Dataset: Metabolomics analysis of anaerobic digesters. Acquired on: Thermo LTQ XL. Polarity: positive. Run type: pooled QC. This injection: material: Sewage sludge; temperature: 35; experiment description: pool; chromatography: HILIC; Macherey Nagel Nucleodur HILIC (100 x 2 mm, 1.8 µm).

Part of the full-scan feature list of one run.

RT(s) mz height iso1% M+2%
49 400.290 4.4e4 - -
49 428.321 4.1e4 - -
49 198.149 2.4e4 - -
49 282.243 2.2e4 - -
49 606.445 1.4e4 - -
49 302.269 1.3e4 - -
49 331.210 1.2e4 - -
50 556.404 6.2e4 29 -
50 585.425 4.0e4 - -
50 527.383 2.4e4 - -
50 140.001 1.9e4 - -
50 281.195 1.8e4 - -
50 165.109 1.7e4 - -
50 342.248 1.5e4 - -
50 194.606 1.5e4 - -
50 488.343 1.4e4 - -
50 242.175 1.3e4 - -
50 66.149 1.2e4 - -
51 300.289 2.5e5 16 -
51 258.242 2.3e5 - -
51 316.284 3.1e4 - -
51 246.206 2.1e4 - -
51 118.086 2.0e4 - -
51 181.028 1.7e4 - -
51 200.022 8.4e3 - -
52 406.202 2.3e5 20 -
52 326.378 6.6e4 22 -
52 270.315 2.0e4 - -
52 267.180 1.3e4 - -
52 166.122 9.8e3 - -
52 372.259 9.2e3 - -
53 242.284 3.3e5 12 -
53 123.091 1.6e5 - -
53 118.086 1.9e4 - -
53 332.331 1.5e4 - -
53 164.107 1.0e4 - -
54 304.299 1.0e5 23 -
54 358.368 2.4e4 35 -
54 316.211 2.0e4 - -
55 356.352 1.8e4 - -
55 83.060 1.1e4 - -
56 101.071 4.8e4 - -
56 124.086 2.1e4 - -
57 334.295 1.3e4 - -
58 227.175 3.6e4 14 -
58 330.336 2.7e4 18 -
58 302.305 1.7e4 - -
58 131.081 7.9e3 - -
59 380.336 8.8e3 - -
60 287.116 2.9e4 - -
60 127.050 1.2e4 - -
61 74.096 5.9e4 - -
61 81.988 9.1e3 - -
62 404.206 1.3e4 - -
62 122.096 1.0e4 - -
62 268.097 8.2e3 - -
63 716.061 1.0e4 - -
63 415.325 8.6e3 - -
63 165.112 8.4e3 - -
63 117.054 7.8e3 - -
64 81.987 8.9e3 - -
65 179.040 1.5e5 - -
65 177.043 1.5e5 - -
66 715.064 1.5e5 - -
67 287.043 4.2e4 - -
67 230.046 1.5e4 - -
67 234.040 1.0e4 - -
68 340.047 5.8e4 - -
68 719.058 4.0e4 - -
68 114.091 1.8e4 - -
68 232.043 1.8e4 - -
68 207.159 1.6e4 - -
68 328.321 9.4e3 - -
69 287.116 1.8e4 - -
69 512.414 1.3e4 - -
69 71.037 1.1e4 - -
69 339.048 1.1e4 - -
70 217.104 1.9e4 - -
71 717.061 9.0e4 - -
71 127.050 1.9e4 - -
71 90.060 7.9e3 - -
72 713.067 2.1e5 - -
72 283.049 4.3e4 - -
72 342.044 2.4e4 - -
72 243.097 2.2e4 - -
72 438.378 2.2e4 - -
72 283.035 1.1e4 - -
72 117.054 7.7e3 - -
73 285.046 5.6e4 - -
73 287.116 2.0e4 - -
74 711.070 1.8e5 - -
74 338.050 7.6e4 - -
74 336.053 3.4e4 - -
74 88.063 1.7e4 - -
75 151.096 1.7e5 - -
75 179.040 1.1e5 - -
75 165.113 8.9e3 - -
75 168.122 5.8e4 - -
76 452.394 1.2e4 - -
76 215.175 1.1e4 - -
76 354.284 8.1e3 - -
77 709.073 9.0e4 - -
77 458.347 4.3e4 31 -
77 503.376 1.2e4 - -
77 234.040 8.8e3 - -
78 89.059 2.6e4 - -
78 133.085 1.6e4 - -
78 88.063 1.5e4 - -
78 714.063 1.4e4 - -
78 712.066 1.3e4 - -
78 81.044 8.3e3 - -
79 721.055 1.3e4 - -
79 547.402 8.5e3 - -
79 735.994 8.0e3 - -
80 81.987 1.1e4 - -
80 196.067 9.8e3 - -
80 496.420 9.1e3 - -
80 256.263 8.0e3 - -
80 141.066 7.7e3 - -
81 60.044 2.3e5 - -
81 159.043 2.0e4 - -
81 289.041 1.3e4 - -
81 165.113 8.7e3 - -
83 79.989 2.3e5 - -
83 83.060 5.9e4 - -
84 707.075 2.4e4 - -
85 212.149 8.0e4 - -
85 287.029 1.1e4 - -
86 89.059 3.0e4 - -
86 133.085 1.9e4 - -
87 181.037 3.1e4 - -
87 590.425 8.0e3 - -
88 79.989 2.8e5 - -
88 245.076 1.2e4 - -
89 60.044 2.4e5 - -
90 424.363 1.1e4 - -
90 356.352 8.1e3 - -
91 159.043 2.5e4 - -
92 175.096 8.7e4 10 -
93 210.133 4.2e4 - -
93 122.096 1.2e4 - -
93 124.040 8.5e3 - -
94 394.352 1.2e4 - -
95 79.989 3.1e5 - -
95 60.044 2.8e5 - -
95 165.113 8.4e3 - -
96 200.902 8.8e3 - -
97 230.047 9.6e3 - -
98 89.059 1.9e4 - -
99 142.016 2.5e4 - -
99 287.116 1.7e4 - -
101 79.989 3.6e5 - -
102 306.263 1.9e4 - -
103 415.324 8.5e3 - -
103 326.377 7.7e3 - -
105 81.988 1.4e4 - -
105 257.178 1.3e4 - -
105 287.030 9.5e3 - -
105 391.284 8.2e3 - -
105 285.032 1.0e4 - -
106 60.044 3.0e5 2 -
106 165.113 9.8e3 - -
107 287.116 2.0e4 - -
108 266.124 3.1e4 - -
108 243.287 8.3e3 - -
111 101.071 1.7e4 - -
113 60.044 2.7e5 - -
113 81.044 1.1e4 - -
115 59.060 3.2e5 - -
116 60.044 2.5e5 - -
116 239.149 2.4e5 8 -
116 256.175 1.4e5 - -
117 60.044 2.6e5 - -
117 105.090 9.4e3 - -
118 59.060 3.7e5 2 -
118 304.299 2.5e4 - -
118 124.086 1.5e4 - -
118 407.205 8.0e3 - -
120 179.040 1.6e5 - -
120 177.043 1.3e5 - -
120 83.060 2.5e4 - -
120 234.041 9.7e3 - -
120 512.414 9.5e3 - -
120 658.052 9.5e3 - -
120 388.254 8.5e3 - -
120 590.425 8.3e3 - -
121 274.279 1.4e4 - -
121 114.091 1.3e4 - -
121 82.052 9.8e3 - -
121 305.157 8.1e3 - -
121 718.059 8.1e3 - -
122 71.037 7.7e3 - -
123 276.280 1.3e4 - -
123 356.352 8.6e3 - -
124 136.061 5.4e4 - -
125 502.373 4.0e4 - -
125 301.205 1.4e4 - -
125 230.046 1.2e4 - -
126 59.060 3.1e5 - -
126 274.268 1.1e4 - -
126 60.044 2.2e5 - -
126 219.122 3.6e4 - -
127 254.159 4.9e4 - -
128 261.130 1.2e4 - -
129 590.426 1.2e4 - -
129 547.402 7.9e3 - -
130 452.394 9.0e3 - -
131 59.060 2.8e5 - -
131 227.175 4.2e4 13 -
133 136.061 2.6e5 - -
135 259.115 8.4e3 - -
136 79.989 2.9e5 - -
136 252.102 3.9e4 - -
136 214.016 1.5e4 - -
136 112.895 8.3e3 - -
136 213.054 8.2e3 - -
136 124.086 9.4e3 - -
137 83.060 2.6e4 - -
137 252.095 1.3e4 - -
138 79.989 3.8e5 - -
138 60.044 2.3e5 - -
138 88.075 1.4e5 - -
138 252.121 1.7e4 - -
139 252.102 3.7e4 - -
140 254.113 2.1e4 - -
140 272.170 1.1e4 - -
141 143.081 8.2e3 - -
142 59.060 2.3e5 - -
142 300.201 1.0e5 - -
142 252.051 8.9e3 - -
144 252.087 8.6e3 - -
145 252.115 5.1e4 - -
145 252.119 1.9e4 - -
145 244.190 1.8e4 - -
145 252.096 1.7e4 - -
146 123.092 1.3e4 - -
147 287.116 3.9e4 - -
147 328.321 8.8e3 - -
147 128.070 1.8e4 - -
147 537.215 1.5e4 - -
147 244.191 1.3e4 - -
148 60.044 2.8e5 - -
149 145.097 8.3e4 - -
150 88.075 1.7e5 3 -
150 111.066 1.9e4 - -
150 254.116 1.5e4 - -
150 251.993 8.8e3 - -
151 253.106 5.7e4 - -
151 252.091 1.1e4 - -
152 283.175 3.7e4 - -
152 268.098 2.5e4 - -
152 268.097 2.1e4 - -
153 252.104 4.9e4 - -
153 252.116 4.4e4 - -
153 226.180 7.7e3 - -
154 252.121 1.3e4 - -
154 268.091 8.1e3 - -
154 154.072 8.0e3 - -
155 252.225 9.3e3 - -
156 388.147 1.8e4 - -
156 118.086 1.3e4 - -
156 371.298 1.0e4 - -
156 112.895 9.3e3 - -
156 270.107 8.9e3 - -
156 286.106 8.5e3 - -
157 252.103 4.4e4 - -
157 81.988 2.2e4 - -
158 148.096 5.3e4 - -
158 252.122 1.3e4 - -
158 137.058 8.4e3 - -
159 88.075 1.8e5 - -
159 207.159 9.2e3 - -
160 252.122 1.5e4 - -
160 233.149 9.7e3 - -
161 60.044 3.0e5 - -
161 553.209 1.0e4 - -
162 287.117 5.0e4 - -
162 269.101 2.6e4 - -
162 274.267 8.8e3 - -
163 59.060 2.7e5 - -
163 137.064 1.6e4 - -
163 179.972 1.2e4 - -
163 119.029 8.7e3 - -
164 144.982 1.4e5 - -
164 268.109 2.9e4 - -
164 274.278 1.3e4 - -
165 59.060 2.5e5 - -
165 123.092 1.2e4 - -
167 88.075 2.1e5 - -
168 287.116 5.2e4 - -
168 273.084 1.8e4 - -
169 175.001 3.3e4 - -
169 321.131 1.1e4 - -
169 268.117 8.9e3 - -
169 252.098 8.3e3 - -
169 64.015 1.4e5 - -
169 162.946 1.6e4 - -
169 114.091 1.0e4 - -
170 230.248 1.6e4 - -
171 404.142 8.6e3 - -
172 286.121 8.4e3 - -
173 59.060 2.5e5 - -
173 268.110 2.3e4 - -
173 268.098 2.2e4 - -
173 231.170 1.2e4 - -
173 81.044 1.0e4 - -
173 137.022 9.1e3 - -
173 274.266 8.6e3 - -
173 286.107 7.9e3 - -
174 137.064 1.6e4 - -
174 270.108 1.1e4 - -
174 137.058 8.7e3 - -
175 199.180 1.0e4 - -
175 137.068 9.3e3 - -
175 358.368 8.2e3 - -
176 195.099 1.0e4 - -
176 300.289 9.6e3 - -
176 136.999 8.2e3 - -
177 272.100 2.6e4 - -
178 137.065 2.1e4 - -
178 137.051 1.4e4 - -
178 157.993 1.3e4 - -
179 137.092 8.1e3 - -
180 137.043 4.4e4 - -
180 224.114 1.4e4 - -
180 81.988 2.5e4 - -
181 290.268 3.5e4 25 -
182 64.015 1.7e5 - -
182 268.099 1.8e4 - -
182 274.266 1.1e4 - -
183 286.106 8.5e3 - -
185 88.075 2.3e5 - -
185 138.042 3.0e4 - -
185 111.066 2.3e4 - -
185 274.279 1.2e4 - -
186 59.060 2.5e5 - -
186 96.921 1.0e4 - -
187 291.048 5.1e4 - -
187 268.111 1.2e4 - -
187 79.988 9.2e3 - -
187 252.115 8.5e3 - -
188 505.178 8.0e3 - -
189 231.171 9.2e3 - -
189 137.069 8.1e3 - -
190 69.044 1.2e5 - -
190 81.987 2.9e4 - -
191 60.044 3.3e5 - -
191 163.017 1.6e4 - -
191 165.109 9.2e3 - -
192 179.972 1.3e4 - -
193 60.044 2.8e5 - -
194 137.043 3.8e4 - -
194 538.199 8.8e3 - -
194 217.154 8.5e3 - -
197 59.060 2.5e5 - -
197 253.093 1.7e5 - -
197 286.119 2.1e4 - -
197 114.091 1.8e4 - -
197 137.058 9.8e3 - -
198 60.044 3.4e5 - -
198 69.044 1.4e5 - -
198 164.110 1.4e5 - -
198 111.066 2.7e4 - -
198 345.231 1.6e4 - -
198 151.096 1.4e4 - -
198 274.267 1.1e4 - -
198 152.959 1.0e4 - -
198 140.081 1.0e4 - -
199 88.075 2.3e5 - -
199 114.091 9.5e3 - -
200 74.096 4.1e4 - -
201 254.096 1.4e4 - -
201 288.117 8.8e3 - -
202 311.146 1.8e4 - -
204 356.041 1.7e4 - -
204 358.039 9.3e3 - -
205 327.201 1.4e4 - -
205 88.075 2.4e5 2 -
206 99.055 9.6e3 - -
207 123.092 1.2e4 - -
207 415.325 8.1e3 - -
209 60.044 3.1e5 - -
209 88.075 2.4e5 - -
210 377.145 4.0e4 23 -
210 118.086 1.5e4 - -
211 203.139 1.3e4 - -
211 365.157 1.2e4 - -
212 268.099 8.5e3 - -
212 389.257 7.9e3 - -
213 359.069 1.1e4 - -
214 199.038 8.5e3 - -
215 142.016 4.9e4 - -
215 274.279 1.4e4 - -
215 286.108 8.7e3 - -
216 558.436 1.4e4 31 -
216 274.265 1.1e4 - -
217 64.015 1.9e5 - -
217 344.228 7.9e4 - -
217 111.066 3.0e4 - -
217 141.032 1.2e4 - -
